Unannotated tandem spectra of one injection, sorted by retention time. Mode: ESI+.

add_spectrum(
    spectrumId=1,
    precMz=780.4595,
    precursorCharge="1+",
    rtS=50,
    peak_list=[(763.079, 100), (762.546, 28), (761.884, 21), (749.288, 7), (747.910, 10), (743.670, 36), (741.904, 6), (722.046, 30), (699.588, 6), (685.934, 16), (670.755, 8), (664.248, 37), (662.194, 28), (644.149, 7)]
)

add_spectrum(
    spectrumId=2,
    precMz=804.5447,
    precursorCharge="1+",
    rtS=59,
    peak_list=[(786.967, 92), (786.113, 72), (769.073, 38), (767.987, 24), (746.993, 29), (735.888, 28), (725.069, 25), (704.999, 100), (687.974, 56), (686.825, 26), (685.963, 51), (668.164, 26), (570.232, 34), (548.938, 18)]
)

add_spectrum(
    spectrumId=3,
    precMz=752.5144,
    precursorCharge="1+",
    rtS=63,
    peak_list=[(735.210, 100), (734.619, 56), (719.738, 4), (716.921, 12), (706.841, 5), (705.874, 4), (692.347, 4), (691.267, 4), (683.881, 4), (623.013, 12), (617.048, 8), (320.869, 4), (277.074, 15), (233.185, 7)]
)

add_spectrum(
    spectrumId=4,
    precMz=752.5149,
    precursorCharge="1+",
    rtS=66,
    peak_list=[(740.872, 5), (735.600, 4), (734.977, 100), (734.188, 22), (715.907, 4), (705.950, 5), (684.271, 9), (682.075, 4), (680.311, 4), (647.212, 4), (635.210, 4), (616.985, 7), (321.037, 9), (277.141, 12)]
)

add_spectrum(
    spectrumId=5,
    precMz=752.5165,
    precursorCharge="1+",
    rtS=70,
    peak_list=[(740.663, 4), (735.492, 12), (734.921, 100), (733.979, 14), (720.053, 5), (716.104, 9), (713.948, 7), (705.956, 6), (694.188, 8), (691.322, 5), (684.224, 12), (652.971, 5), (616.117, 7), (277.179, 9)]
)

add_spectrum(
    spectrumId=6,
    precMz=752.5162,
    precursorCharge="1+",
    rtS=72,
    peak_list=[(735.061, 100), (734.338, 34), (715.962, 4), (705.839, 23), (692.727, 7), (653.175, 6), (636.226, 7), (615.919, 10), (615.311, 4), (585.533, 5), (564.045, 4), (546.247, 4), (390.081, 4), (276.970, 9)]
)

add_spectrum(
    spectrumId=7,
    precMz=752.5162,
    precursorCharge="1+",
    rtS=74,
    peak_list=[(734.984, 100), (734.084, 9), (726.425, 5), (716.031, 6), (705.939, 28), (689.034, 9), (653.920, 3), (635.864, 8), (634.754, 8), (623.177, 4), (389.152, 5), (321.035, 11), (309.108, 9), (276.986, 4)]
)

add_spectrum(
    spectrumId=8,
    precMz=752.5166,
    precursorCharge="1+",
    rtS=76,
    peak_list=[(735.325, 32), (734.739, 100), (715.728, 7), (706.643, 9), (705.860, 20), (695.265, 9), (691.074, 7), (688.951, 11), (620.087, 10), (570.236, 8), (553.407, 6), (363.371, 6), (352.742, 8), (235.105, 7)]
)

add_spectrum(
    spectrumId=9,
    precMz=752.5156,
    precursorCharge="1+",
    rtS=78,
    peak_list=[(735.094, 100), (734.128, 13), (717.410, 4), (716.794, 4), (706.755, 5), (706.020, 28), (679.206, 3), (673.753, 3), (654.250, 6), (646.243, 5), (631.707, 4), (622.904, 5), (586.336, 7), (352.957, 3)]
)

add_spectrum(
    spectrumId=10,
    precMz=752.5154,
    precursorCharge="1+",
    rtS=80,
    peak_list=[(744.653, 6), (735.017, 100), (734.084, 12), (728.634, 11), (716.292, 12), (705.799, 24), (691.597, 6), (690.874, 8), (689.089, 9), (653.937, 6), (623.129, 9), (617.093, 7), (321.101, 7), (277.072, 10)]
)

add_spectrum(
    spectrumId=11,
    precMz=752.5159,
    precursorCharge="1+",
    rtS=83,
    peak_list=[(735.132, 100), (733.982, 20), (727.040, 7), (721.074, 10), (716.158, 15), (705.845, 17), (691.930, 6), (691.211, 8), (689.043, 9), (623.069, 9), (616.032, 4), (594.882, 4), (422.498, 5), (277.200, 10)]
)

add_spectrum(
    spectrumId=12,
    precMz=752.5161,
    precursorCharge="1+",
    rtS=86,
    peak_list=[(734.992, 100), (733.788, 27), (721.126, 6), (709.266, 8), (708.350, 8), (705.507, 27), (689.087, 8), (647.031, 6), (635.042, 8), (630.963, 9), (622.969, 11), (620.866, 7), (602.950, 5), (277.060, 8)]
)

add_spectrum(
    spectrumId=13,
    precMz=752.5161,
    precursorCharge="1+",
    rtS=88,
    peak_list=[(735.182, 100), (734.398, 34), (724.498, 6), (720.042, 7), (715.988, 14), (706.218, 8), (705.702, 41), (692.873, 6), (641.313, 8), (570.075, 6), (477.568, 7), (395.417, 5), (279.161, 7), (277.155, 13)]
)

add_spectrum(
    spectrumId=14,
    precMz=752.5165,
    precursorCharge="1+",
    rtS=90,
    peak_list=[(734.980, 100), (734.145, 19), (723.833, 5), (716.457, 5), (715.930, 4), (705.800, 13), (702.696, 3), (688.645, 4), (684.120, 8), (679.213, 5), (645.919, 3), (631.314, 4), (623.224, 12), (454.083, 4)]
)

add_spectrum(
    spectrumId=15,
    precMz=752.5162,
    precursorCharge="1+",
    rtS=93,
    peak_list=[(735.293, 33), (734.724, 100), (723.623, 8), (706.271, 17), (705.690, 40), (691.097, 14), (690.448, 17), (647.037, 14), (638.132, 9), (567.614, 6), (375.709, 6), (305.089, 10), (277.255, 15), (264.969, 6)]
)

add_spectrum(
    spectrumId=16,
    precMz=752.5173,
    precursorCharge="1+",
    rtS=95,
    peak_list=[(735.159, 100), (734.443, 34), (733.885, 26), (721.372, 8), (706.879, 7), (706.194, 28), (705.526, 9), (704.088, 7), (689.028, 11), (674.022, 7), (653.986, 13), (631.196, 8), (610.414, 9), (271.145, 11)]
)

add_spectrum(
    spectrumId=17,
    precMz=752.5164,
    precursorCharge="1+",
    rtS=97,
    peak_list=[(734.967, 100), (734.186, 23), (716.033, 8), (706.528, 9), (705.814, 39), (691.166, 17), (682.911, 12), (680.334, 13), (646.017, 10), (551.955, 8), (544.149, 13), (526.549, 8), (377.137, 18), (277.005, 29)]
)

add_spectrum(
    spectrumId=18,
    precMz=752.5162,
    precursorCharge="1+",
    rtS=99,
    peak_list=[(735.419, 20), (734.799, 100), (734.079, 16), (733.153, 8), (706.002, 53), (690.841, 9), (689.292, 7), (688.533, 6), (645.839, 8), (615.361, 10), (518.036, 6), (435.183, 11), (309.077, 7), (276.966, 14)]
)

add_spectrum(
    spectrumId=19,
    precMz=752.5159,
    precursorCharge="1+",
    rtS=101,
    peak_list=[(735.081, 100), (733.951, 15), (715.732, 13), (707.557, 4), (706.102, 11), (691.230, 4), (688.781, 18), (680.994, 9), (672.008, 6), (645.867, 7), (616.917, 17), (603.118, 6), (365.716, 5), (277.047, 4)]
)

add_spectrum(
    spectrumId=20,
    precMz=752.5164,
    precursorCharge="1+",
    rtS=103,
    peak_list=[(735.078, 100), (734.513, 17), (733.884, 4), (705.821, 33), (691.154, 8), (689.289, 6), (663.445, 3), (654.006, 11), (646.906, 7), (602.872, 5), (583.207, 3), (568.216, 4), (551.202, 6), (475.941, 3)]
)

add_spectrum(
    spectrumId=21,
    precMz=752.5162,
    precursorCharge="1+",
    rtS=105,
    peak_list=[(735.361, 52), (734.856, 100), (734.206, 23), (733.683, 13), (706.008, 46), (674.629, 12), (662.443, 6), (653.854, 15), (649.242, 9), (591.984, 7), (554.904, 10), (436.303, 8), (343.063, 9), (305.032, 6)]
)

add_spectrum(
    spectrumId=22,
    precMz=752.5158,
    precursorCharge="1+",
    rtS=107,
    peak_list=[(735.014, 100), (734.031, 14), (732.800, 4), (713.546, 5), (706.037, 18), (698.454, 5), (693.183, 5), (688.984, 7), (646.413, 5), (623.078, 9), (615.820, 10), (585.116, 4), (539.972, 4), (277.032, 7)]
)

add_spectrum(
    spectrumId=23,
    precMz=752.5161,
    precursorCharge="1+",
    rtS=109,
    peak_list=[(735.213, 100), (734.693, 24), (734.150, 22), (716.279, 8), (712.115, 7), (705.899, 15), (691.231, 12), (688.867, 19), (659.804, 19), (599.368, 9), (554.707, 9), (472.330, 17), (365.038, 7), (277.123, 8)]
)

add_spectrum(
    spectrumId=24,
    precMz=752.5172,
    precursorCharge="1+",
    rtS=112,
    peak_list=[(743.910, 7), (735.081, 100), (734.165, 34), (720.206, 6), (717.137, 8), (707.096, 6), (706.110, 12), (705.562, 10), (691.127, 9), (683.741, 6), (631.034, 6), (584.789, 6), (584.254, 6), (278.793, 6)]
)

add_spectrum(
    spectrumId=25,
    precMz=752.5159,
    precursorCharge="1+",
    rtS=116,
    peak_list=[(735.093, 100), (734.118, 26), (731.739, 10), (707.076, 17), (705.926, 27), (691.425, 8), (690.731, 7), (689.092, 26), (674.042, 10), (664.772, 10), (653.485, 9), (611.125, 7), (353.123, 8), (277.113, 22)]
)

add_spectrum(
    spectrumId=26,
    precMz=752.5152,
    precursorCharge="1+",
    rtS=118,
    peak_list=[(743.536, 7), (735.639, 17), (735.041, 100), (734.236, 36), (709.234, 11), (706.102, 10), (691.003, 22), (653.960, 7), (629.502, 10), (617.335, 8), (559.177, 11), (485.125, 7), (278.166, 10), (277.095, 18)]
)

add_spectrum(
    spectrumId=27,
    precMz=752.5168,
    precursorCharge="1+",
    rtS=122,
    peak_list=[(743.625, 8), (735.341, 100), (734.816, 96), (733.594, 20), (705.823, 10), (690.883, 15), (689.094, 8), (684.366, 8), (655.557, 9), (619.082, 12), (616.157, 9), (595.176, 10), (470.186, 9), (277.194, 18)]
)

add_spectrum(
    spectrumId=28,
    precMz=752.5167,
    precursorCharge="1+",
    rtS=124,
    peak_list=[(735.667, 6), (734.924, 100), (734.201, 26), (706.106, 23), (690.939, 11), (654.320, 8), (650.947, 4), (644.805, 4), (636.127, 8), (608.202, 5), (524.258, 11), (470.792, 4), (299.874, 4), (277.083, 24)]
)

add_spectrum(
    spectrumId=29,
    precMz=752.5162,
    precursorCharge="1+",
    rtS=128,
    peak_list=[(735.096, 100), (734.319, 44), (733.642, 17), (716.541, 7), (706.461, 14), (705.882, 28), (694.005, 11), (689.188, 17), (655.446, 11), (624.041, 8), (623.275, 10), (352.846, 13), (321.077, 9), (277.151, 17)]
)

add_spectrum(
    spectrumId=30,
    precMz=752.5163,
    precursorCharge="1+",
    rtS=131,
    peak_list=[(735.045, 100), (734.293, 10), (733.711, 22), (732.202, 5), (730.621, 4), (707.863, 4), (705.904, 15), (703.925, 6), (653.566, 7), (623.083, 5), (606.066, 6), (353.142, 14), (341.117, 4), (232.979, 4)]
)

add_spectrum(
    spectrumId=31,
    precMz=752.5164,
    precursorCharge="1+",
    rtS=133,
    peak_list=[(734.966, 100), (734.154, 13), (710.113, 4), (707.077, 8), (705.748, 19), (690.881, 10), (689.545, 9), (630.956, 4), (622.499, 6), (521.461, 4), (411.288, 4), (398.945, 5), (377.355, 5), (308.910, 4)]
)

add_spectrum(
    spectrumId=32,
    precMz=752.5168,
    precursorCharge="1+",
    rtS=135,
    peak_list=[(735.037, 100), (734.135, 18), (720.464, 6), (707.622, 6), (705.886, 11), (690.277, 5), (688.735, 10), (654.171, 5), (622.946, 14), (616.169, 4), (590.315, 8), (429.184, 5), (320.301, 4), (277.042, 24)]
)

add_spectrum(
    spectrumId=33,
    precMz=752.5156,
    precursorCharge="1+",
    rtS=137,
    peak_list=[(735.081, 100), (734.321, 13), (733.618, 5), (706.011, 18), (695.827, 6), (694.490, 5), (654.136, 8), (632.884, 4), (631.454, 6), (623.019, 21), (617.134, 4), (610.970, 6), (426.871, 4), (277.197, 4)]
)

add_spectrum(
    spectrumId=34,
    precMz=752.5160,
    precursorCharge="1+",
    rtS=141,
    peak_list=[(734.994, 100), (734.191, 12), (728.479, 9), (715.907, 4), (708.687, 7), (706.916, 4), (706.017, 12), (639.149, 6), (562.256, 5), (491.294, 6), (440.873, 7), (363.953, 4), (299.868, 3), (277.217, 10)]
)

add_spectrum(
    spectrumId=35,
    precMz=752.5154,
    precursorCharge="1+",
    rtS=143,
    peak_list=[(735.123, 100), (734.387, 21), (733.816, 13), (716.636, 3), (706.298, 4), (691.372, 3), (688.835, 6), (616.027, 3), (528.955, 3), (390.951, 2), (353.130, 3), (321.134, 5), (298.926, 4), (277.227, 14)]
)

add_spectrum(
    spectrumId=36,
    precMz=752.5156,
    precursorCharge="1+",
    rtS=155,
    peak_list=[(735.214, 100), (734.257, 17), (716.884, 3), (715.814, 5), (708.144, 7), (707.402, 4), (690.595, 12), (689.216, 3), (674.536, 4), (602.712, 3), (546.273, 3), (518.137, 3), (305.113, 3), (277.135, 9)]
)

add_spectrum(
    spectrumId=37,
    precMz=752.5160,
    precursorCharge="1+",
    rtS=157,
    peak_list=[(735.017, 100), (734.386, 15), (707.310, 9), (705.864, 7), (691.182, 10), (660.118, 4), (647.376, 4), (623.286, 4), (615.047, 3), (608.373, 4), (604.113, 4), (537.166, 3), (319.119, 3), (302.707, 3)]
)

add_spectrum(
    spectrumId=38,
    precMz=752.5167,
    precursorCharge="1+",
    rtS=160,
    peak_list=[(735.081, 100), (734.342, 39), (715.488, 7), (705.991, 8), (693.363, 6), (688.362, 6), (665.913, 12), (654.199, 6), (622.956, 6), (463.781, 5), (396.944, 8), (350.690, 19), (350.110, 5), (277.148, 12)]
)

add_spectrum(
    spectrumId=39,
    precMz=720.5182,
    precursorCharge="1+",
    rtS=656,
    peak_list=[(703.708, 15), (702.281, 100), (683.949, 13), (678.951, 14), (676.621, 13), (673.906, 18), (652.634, 23), (650.207, 12), (647.373, 12), (620.680, 20), (599.095, 38), (584.199, 29), (562.168, 18), (309.249, 15)]
)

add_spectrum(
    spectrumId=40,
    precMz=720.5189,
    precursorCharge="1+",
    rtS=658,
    peak_list=[(704.108, 13), (703.458, 19), (702.035, 100), (699.796, 20), (698.955, 16), (679.219, 12), (677.784, 60), (674.991, 19), (673.938, 60), (657.278, 16), (610.150, 30), (598.517, 35), (583.939, 48), (494.196, 12)]
)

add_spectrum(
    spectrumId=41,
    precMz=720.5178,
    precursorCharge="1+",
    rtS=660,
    peak_list=[(702.136, 100), (700.133, 28), (679.530, 10), (677.781, 20), (674.775, 32), (674.142, 13), (673.351, 20), (663.041, 15), (598.981, 55), (598.320, 24), (586.256, 13), (584.156, 14), (410.045, 11), (342.837, 13)]
)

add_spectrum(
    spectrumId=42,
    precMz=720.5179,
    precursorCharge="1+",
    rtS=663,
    peak_list=[(702.268, 100), (701.728, 29), (697.242, 21), (685.123, 20), (674.262, 34), (673.539, 29), (671.013, 22), (652.032, 26), (609.947, 17), (599.710, 15), (599.150, 26), (597.274, 21), (584.119, 15), (390.114, 15)]
)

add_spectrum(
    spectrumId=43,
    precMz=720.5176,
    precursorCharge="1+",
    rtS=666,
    peak_list=[(702.638, 47), (701.962, 100), (696.783, 18), (684.456, 16), (678.000, 14), (677.364, 16), (676.041, 13), (673.787, 58), (602.877, 18), (598.786, 64), (568.265, 24), (562.962, 13), (562.118, 20), (554.033, 16)]
)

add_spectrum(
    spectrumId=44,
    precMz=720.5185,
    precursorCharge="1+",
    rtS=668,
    peak_list=[(702.376, 100), (701.456, 26), (683.873, 31), (677.849, 28), (674.003, 16), (630.139, 14), (600.025, 22), (598.999, 63), (589.186, 30), (584.972, 21), (583.949, 15), (563.079, 21), (525.037, 14), (411.321, 16)]
)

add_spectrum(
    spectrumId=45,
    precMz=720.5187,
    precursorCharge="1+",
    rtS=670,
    peak_list=[(702.421, 100), (699.797, 11), (684.644, 9), (676.901, 8), (673.792, 28), (661.242, 10), (653.070, 13), (633.056, 10), (613.999, 14), (608.557, 8), (606.033, 19), (598.903, 48), (584.008, 11), (563.336, 10)]
)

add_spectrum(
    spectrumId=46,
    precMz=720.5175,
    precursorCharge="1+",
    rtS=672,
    peak_list=[(703.033, 59), (702.184, 100), (681.783, 11), (675.082, 49), (673.941, 39), (662.134, 14), (643.455, 28), (606.671, 11), (598.873, 59), (584.407, 14), (561.963, 28), (525.383, 13), (480.388, 11), (417.212, 14)]
)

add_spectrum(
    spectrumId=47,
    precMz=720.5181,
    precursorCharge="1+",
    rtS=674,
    peak_list=[(703.136, 10), (702.305, 100), (683.801, 18), (682.060, 28), (677.875, 9), (673.879, 67), (660.083, 9), (652.075, 15), (603.371, 10), (598.905, 22), (590.453, 12), (562.065, 17), (524.338, 11), (452.001, 9)]
)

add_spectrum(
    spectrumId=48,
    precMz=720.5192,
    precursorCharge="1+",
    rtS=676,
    peak_list=[(705.202, 17), (702.270, 100), (700.291, 30), (699.167, 11), (683.885, 10), (674.017, 36), (664.880, 10), (652.593, 14), (635.458, 14), (603.117, 10), (598.977, 52), (583.772, 14), (562.151, 17), (392.033, 10)]
)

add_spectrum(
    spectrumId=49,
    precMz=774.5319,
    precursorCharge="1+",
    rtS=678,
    peak_list=[(757.947, 11), (756.349, 100), (755.042, 13), (748.778, 10), (746.342, 14), (738.089, 35), (728.149, 13), (715.336, 19), (703.276, 9), (656.424, 13), (637.731, 20), (633.236, 40), (355.123, 25), (301.026, 9)]
)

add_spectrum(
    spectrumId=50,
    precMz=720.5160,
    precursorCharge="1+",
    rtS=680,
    peak_list=[(702.371, 100), (701.860, 36), (701.130, 9), (688.483, 16), (683.676, 12), (678.705, 9), (677.934, 43), (673.816, 39), (666.365, 9), (638.265, 17), (599.253, 22), (598.747, 35), (562.138, 21), (525.196, 9)]
)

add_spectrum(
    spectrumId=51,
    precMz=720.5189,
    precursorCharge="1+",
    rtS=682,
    peak_list=[(702.874, 30), (702.086, 100), (672.199, 16), (651.846, 9), (598.996, 44), (598.471, 26), (588.369, 9), (585.371, 10), (584.160, 17), (568.241, 15), (525.202, 11), (494.136, 8), (436.802, 8), (273.043, 9)]
)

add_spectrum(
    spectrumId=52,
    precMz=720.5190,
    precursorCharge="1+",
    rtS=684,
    peak_list=[(716.121, 14), (703.080, 21), (702.464, 100), (701.855, 47), (698.286, 11), (677.989, 11), (674.671, 11), (673.812, 29), (669.825, 14), (661.086, 22), (606.451, 13), (598.818, 68), (583.697, 16), (579.287, 11)]
)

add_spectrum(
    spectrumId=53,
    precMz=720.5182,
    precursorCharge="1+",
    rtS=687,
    peak_list=[(703.013, 69), (702.376, 70), (701.740, 41), (677.953, 15), (674.007, 54), (656.741, 28), (638.938, 19), (631.782, 13), (629.031, 13), (622.040, 19), (598.772, 100), (568.091, 14), (497.534, 13), (282.124, 16)]
)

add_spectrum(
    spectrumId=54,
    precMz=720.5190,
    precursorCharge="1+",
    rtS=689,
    peak_list=[(703.587, 17), (702.784, 100), (702.095, 88), (688.415, 18), (674.237, 25), (661.046, 18), (656.784, 28), (604.418, 18), (598.925, 71), (589.368, 16), (578.747, 30), (563.115, 32), (480.251, 20), (413.121, 14)]
)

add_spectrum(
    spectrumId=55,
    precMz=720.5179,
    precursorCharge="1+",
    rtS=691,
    peak_list=[(718.510, 17), (702.954, 20), (702.199, 100), (699.584, 14), (684.275, 23), (682.536, 12), (673.668, 51), (648.135, 10), (601.198, 14), (598.817, 53), (585.302, 11), (558.484, 34), (476.285, 17), (377.190, 12)]
)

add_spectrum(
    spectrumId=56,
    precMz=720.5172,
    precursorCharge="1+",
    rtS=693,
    peak_list=[(702.158, 100), (678.093, 17), (675.033, 9), (674.102, 100), (662.797, 9), (651.710, 9), (645.947, 11), (636.885, 9), (598.852, 15), (584.195, 16), (579.162, 10), (569.704, 9), (562.664, 13), (494.210, 32)]
)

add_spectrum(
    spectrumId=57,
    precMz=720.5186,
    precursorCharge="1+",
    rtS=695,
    peak_list=[(703.148, 33), (702.215, 100), (684.230, 15), (677.377, 18), (673.896, 33), (638.029, 11), (600.178, 9), (598.982, 33), (584.182, 14), (574.455, 17), (567.900, 23), (562.007, 16), (476.348, 21), (266.906, 10)]
)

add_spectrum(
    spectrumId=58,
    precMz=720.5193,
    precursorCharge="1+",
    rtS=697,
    peak_list=[(703.320, 36), (702.530, 62), (701.833, 100), (683.622, 35), (679.473, 33), (677.754, 23), (674.236, 32), (673.684, 58), (610.169, 37), (602.132, 21), (598.781, 49), (524.413, 24), (476.143, 29), (451.869, 20)]
)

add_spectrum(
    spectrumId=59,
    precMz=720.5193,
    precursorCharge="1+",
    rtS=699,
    peak_list=[(702.645, 20), (702.073, 100), (683.618, 15), (677.885, 17), (673.676, 29), (639.332, 17), (633.214, 12), (613.928, 14), (600.706, 10), (598.938, 40), (568.212, 11), (562.012, 22), (560.955, 10), (506.247, 11)]
)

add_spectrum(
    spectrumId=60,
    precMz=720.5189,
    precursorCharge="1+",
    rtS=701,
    peak_list=[(704.252, 18), (702.194, 100), (684.198, 19), (679.326, 19), (677.832, 26), (674.365, 33), (673.849, 38), (662.277, 17), (598.765, 74), (583.662, 17), (579.032, 24), (567.973, 19), (563.113, 20), (476.223, 54)]
)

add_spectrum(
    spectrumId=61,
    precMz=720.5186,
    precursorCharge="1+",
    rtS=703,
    peak_list=[(702.407, 100), (689.190, 8), (674.014, 34), (661.452, 10), (657.690, 8), (601.346, 13), (598.873, 54), (571.444, 8), (565.911, 10), (562.112, 8), (545.938, 19), (494.314, 15), (476.174, 26), (374.300, 8)]
)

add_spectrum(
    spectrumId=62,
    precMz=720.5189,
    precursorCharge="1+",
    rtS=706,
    peak_list=[(702.407, 100), (695.835, 25), (683.789, 15), (681.721, 29), (678.228, 24), (673.958, 21), (660.975, 25), (642.537, 16), (627.699, 14), (621.425, 15), (599.196, 21), (583.948, 14), (562.246, 20), (476.077, 59)]
)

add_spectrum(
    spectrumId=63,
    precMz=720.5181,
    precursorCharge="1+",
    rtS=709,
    peak_list=[(702.978, 27), (702.192, 100), (700.119, 8), (693.564, 20), (683.911, 20), (678.954, 7), (673.940, 31), (661.778, 7), (598.746, 63), (563.225, 7), (541.245, 10), (525.133, 8), (494.244, 15), (311.114, 7)]
)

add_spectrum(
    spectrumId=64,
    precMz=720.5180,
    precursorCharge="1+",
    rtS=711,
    peak_list=[(702.912, 47), (702.215, 100), (701.700, 25), (692.875, 16), (678.086, 46), (674.031, 50), (602.900, 25), (600.049, 17), (598.736, 64), (569.292, 19), (562.218, 26), (524.155, 49), (476.067, 65), (313.031, 39)]
)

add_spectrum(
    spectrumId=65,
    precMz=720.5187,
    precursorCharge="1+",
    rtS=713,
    peak_list=[(702.426, 100), (701.686, 19), (684.665, 10), (683.752, 12), (676.468, 23), (673.977, 14), (599.207, 14), (598.642, 12), (598.073, 15), (562.463, 8), (504.236, 11), (494.003, 11), (476.172, 21), (408.217, 9)]
)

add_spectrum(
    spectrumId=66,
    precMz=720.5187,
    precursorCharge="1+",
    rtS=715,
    peak_list=[(702.458, 100), (701.936, 89), (700.211, 25), (683.644, 13), (678.213, 24), (674.045, 55), (635.797, 11), (625.108, 11), (623.254, 12), (598.809, 59), (598.203, 14), (579.033, 14), (494.165, 89), (476.169, 59)]
)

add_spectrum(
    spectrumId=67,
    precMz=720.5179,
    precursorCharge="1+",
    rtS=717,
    peak_list=[(703.122, 28), (702.326, 100), (690.866, 7), (673.857, 18), (657.108, 12), (652.195, 14), (598.996, 32), (579.795, 7), (565.387, 6), (564.540, 6), (494.167, 30), (476.380, 24), (465.083, 10), (350.077, 9)]
)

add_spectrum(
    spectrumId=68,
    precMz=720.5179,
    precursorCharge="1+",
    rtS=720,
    peak_list=[(711.632, 14), (703.241, 20), (702.651, 46), (702.019, 92), (673.798, 46), (669.701, 14), (657.276, 13), (652.127, 31), (599.143, 33), (598.350, 27), (562.036, 66), (494.133, 32), (476.179, 100), (443.374, 15)]
)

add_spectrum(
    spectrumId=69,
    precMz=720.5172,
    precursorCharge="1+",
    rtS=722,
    peak_list=[(703.008, 33), (702.271, 94), (688.215, 18), (683.717, 27), (681.661, 32), (678.028, 28), (673.777, 60), (668.074, 30), (598.860, 48), (563.227, 18), (517.253, 24), (476.078, 100), (465.830, 23), (376.077, 18)]
)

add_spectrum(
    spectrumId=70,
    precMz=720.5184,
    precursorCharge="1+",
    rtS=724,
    peak_list=[(702.948, 11), (702.237, 100), (689.500, 9), (686.952, 22), (684.382, 11), (673.888, 37), (656.447, 12), (652.154, 27), (599.003, 29), (583.988, 18), (577.804, 12), (563.036, 12), (494.053, 33), (476.235, 25)]
)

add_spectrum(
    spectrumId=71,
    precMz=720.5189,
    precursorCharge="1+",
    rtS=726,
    peak_list=[(702.717, 12), (702.104, 99), (699.909, 21), (688.538, 19), (678.038, 30), (674.000, 24), (671.384, 10), (656.631, 31), (652.089, 11), (598.964, 100), (545.192, 11), (494.301, 35), (476.248, 70), (339.164, 14)]
)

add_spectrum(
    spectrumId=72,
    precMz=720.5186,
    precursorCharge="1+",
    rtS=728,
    peak_list=[(703.211, 24), (702.185, 100), (700.214, 11), (689.078, 12), (675.128, 11), (674.127, 12), (652.046, 12), (620.246, 14), (619.129, 9), (598.864, 83), (570.039, 12), (550.713, 10), (494.021, 37), (476.286, 49)]
)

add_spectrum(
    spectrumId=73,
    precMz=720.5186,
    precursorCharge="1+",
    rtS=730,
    peak_list=[(703.008, 25), (702.282, 100), (687.960, 12), (678.750, 11), (674.196, 24), (673.490, 9), (660.252, 20), (617.314, 15), (598.724, 50), (579.048, 13), (562.144, 26), (525.180, 10), (493.890, 30), (476.126, 14)]
)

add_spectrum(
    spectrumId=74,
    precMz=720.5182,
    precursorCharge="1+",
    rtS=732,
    peak_list=[(702.955, 8), (702.172, 100), (684.226, 16), (674.156, 9), (673.367, 8), (671.159, 9), (660.945, 15), (609.710, 10), (599.454, 10), (598.869, 29), (561.164, 10), (494.303, 35), (476.148, 29), (308.088, 8)]
)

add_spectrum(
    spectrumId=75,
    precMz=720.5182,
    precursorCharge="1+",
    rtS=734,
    peak_list=[(702.550, 65), (702.012, 81), (684.374, 14), (683.607, 53), (678.110, 32), (675.324, 16), (674.110, 31), (652.063, 16), (599.581, 16), (599.031, 19), (563.234, 23), (494.126, 100), (476.175, 61), (424.476, 26)]
)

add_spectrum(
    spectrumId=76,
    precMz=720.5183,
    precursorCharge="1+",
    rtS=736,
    peak_list=[(703.080, 9), (702.314, 100), (683.789, 11), (678.841, 10), (673.943, 24), (657.141, 13), (651.779, 16), (599.130, 19), (598.593, 10), (568.172, 10), (562.010, 18), (494.183, 61), (476.246, 40), (465.394, 9)]
)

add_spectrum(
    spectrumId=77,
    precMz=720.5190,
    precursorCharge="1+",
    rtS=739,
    peak_list=[(702.258, 100), (701.586, 23), (684.284, 11), (683.639, 25), (678.040, 9), (673.861, 36), (672.012, 14), (610.971, 18), (598.927, 52), (583.953, 15), (579.175, 10), (562.071, 21), (494.209, 26), (476.224, 40)]
)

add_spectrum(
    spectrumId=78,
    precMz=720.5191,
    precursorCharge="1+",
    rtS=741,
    peak_list=[(702.983, 28), (702.065, 100), (678.068, 11), (673.897, 12), (660.983, 8), (657.166, 7), (598.840, 19), (584.250, 7), (577.335, 13), (562.114, 14), (494.397, 12), (493.878, 19), (476.248, 42), (385.381, 7)]
)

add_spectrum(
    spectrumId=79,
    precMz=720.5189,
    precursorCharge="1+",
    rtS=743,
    peak_list=[(702.250, 100), (685.079, 20), (675.022, 11), (674.135, 29), (673.592, 14), (656.963, 12), (642.399, 17), (622.164, 14), (598.981, 66), (584.263, 18), (546.106, 15), (493.983, 62), (476.294, 53), (465.308, 20)]
)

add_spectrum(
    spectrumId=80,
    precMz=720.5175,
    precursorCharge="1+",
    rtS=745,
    peak_list=[(703.010, 34), (702.155, 100), (684.660, 8), (677.955, 30), (677.276, 8), (674.497, 12), (673.630, 17), (661.370, 7), (599.002, 34), (585.094, 10), (563.115, 16), (521.672, 16), (494.004, 47), (476.204, 62)]
)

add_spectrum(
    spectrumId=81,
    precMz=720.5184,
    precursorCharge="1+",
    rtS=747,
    peak_list=[(703.674, 18), (702.915, 12), (702.267, 100), (673.945, 13), (661.292, 22), (656.970, 20), (603.414, 15), (598.974, 27), (584.414, 16), (579.070, 12), (562.148, 23), (493.978, 39), (476.172, 26), (435.113, 12)]
)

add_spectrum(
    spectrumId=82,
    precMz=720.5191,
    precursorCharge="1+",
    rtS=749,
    peak_list=[(711.479, 15), (703.098, 19), (702.512, 90), (701.953, 100), (693.196, 8), (666.750, 8), (635.086, 10), (598.918, 35), (597.665, 11), (583.792, 15), (563.197, 13), (494.018, 44), (476.251, 46), (433.039, 11)]
)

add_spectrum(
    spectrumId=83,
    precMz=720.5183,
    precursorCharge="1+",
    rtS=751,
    peak_list=[(703.505, 10), (702.729, 17), (702.136, 100), (677.882, 8), (674.735, 7), (674.003, 15), (651.748, 9), (603.148, 17), (599.005, 79), (584.122, 11), (566.784, 8), (562.127, 14), (494.044, 37), (476.115, 53)]
)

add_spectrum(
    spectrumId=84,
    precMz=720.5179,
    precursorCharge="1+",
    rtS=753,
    peak_list=[(702.875, 30), (702.193, 100), (688.202, 16), (679.230, 17), (673.786, 31), (610.175, 15), (599.387, 21), (598.863, 60), (597.929, 16), (562.184, 22), (496.256, 16), (494.065, 60), (476.197, 37), (466.079, 27)]
)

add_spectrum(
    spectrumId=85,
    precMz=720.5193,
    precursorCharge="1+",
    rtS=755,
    peak_list=[(710.287, 8), (703.336, 9), (702.546, 30), (702.018, 100), (660.929, 21), (599.122, 62), (585.393, 13), (584.201, 8), (563.116, 8), (562.579, 11), (494.187, 17), (476.302, 10), (389.088, 11), (255.926, 15)]
)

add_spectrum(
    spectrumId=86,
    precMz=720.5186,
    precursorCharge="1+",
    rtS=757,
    peak_list=[(702.666, 22), (702.136, 100), (684.777, 10), (673.915, 33), (599.064, 39), (593.524, 20), (588.043, 9), (579.461, 10), (522.120, 10), (494.296, 51), (493.760, 24), (476.320, 60), (407.038, 10), (350.712, 10)]
)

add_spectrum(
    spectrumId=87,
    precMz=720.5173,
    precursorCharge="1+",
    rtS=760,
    peak_list=[(703.759, 15), (702.250, 100), (689.697, 6), (684.699, 7), (683.752, 14), (674.002, 11), (635.923, 7), (609.443, 6), (599.354, 20), (517.208, 6), (504.593, 16), (494.304, 27), (493.448, 10), (476.235, 30)]
)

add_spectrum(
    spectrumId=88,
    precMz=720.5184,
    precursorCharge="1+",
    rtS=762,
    peak_list=[(702.743, 25), (701.908, 100), (692.275, 8), (648.936, 15), (621.195, 7), (611.045, 10), (600.152, 11), (599.072, 27), (568.114, 7), (562.200, 19), (524.013, 11), (494.072, 53), (476.225, 49), (300.297, 10)]
)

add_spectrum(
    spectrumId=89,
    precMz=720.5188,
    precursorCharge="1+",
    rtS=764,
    peak_list=[(702.169, 100), (701.468, 16), (684.162, 41), (674.033, 60), (661.227, 22), (657.282, 23), (598.901, 89), (578.532, 13), (562.293, 13), (494.303, 61), (493.763, 13), (476.315, 46), (468.162, 18), (467.199, 13)]
)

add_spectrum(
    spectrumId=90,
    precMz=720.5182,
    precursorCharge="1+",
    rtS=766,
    peak_list=[(702.427, 100), (701.870, 25), (657.027, 30), (656.199, 16), (644.920, 16), (598.918, 22), (585.141, 19), (565.211, 13), (562.165, 19), (494.198, 91), (476.380, 88), (466.063, 21), (349.995, 16), (270.035, 24)]
)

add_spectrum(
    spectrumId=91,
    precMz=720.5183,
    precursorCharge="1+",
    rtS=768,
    peak_list=[(703.131, 23), (702.211, 100), (674.919, 8), (673.720, 32), (659.032, 8), (638.790, 8), (610.207, 9), (599.078, 61), (583.993, 9), (563.062, 11), (494.180, 28), (476.275, 31), (436.413, 12), (415.136, 23)]
)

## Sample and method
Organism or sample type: Homo sapiens
Preparation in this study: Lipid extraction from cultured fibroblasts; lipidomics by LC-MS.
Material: fibroblast cells
Treatment: human cytomegalovirus infection
Dataset: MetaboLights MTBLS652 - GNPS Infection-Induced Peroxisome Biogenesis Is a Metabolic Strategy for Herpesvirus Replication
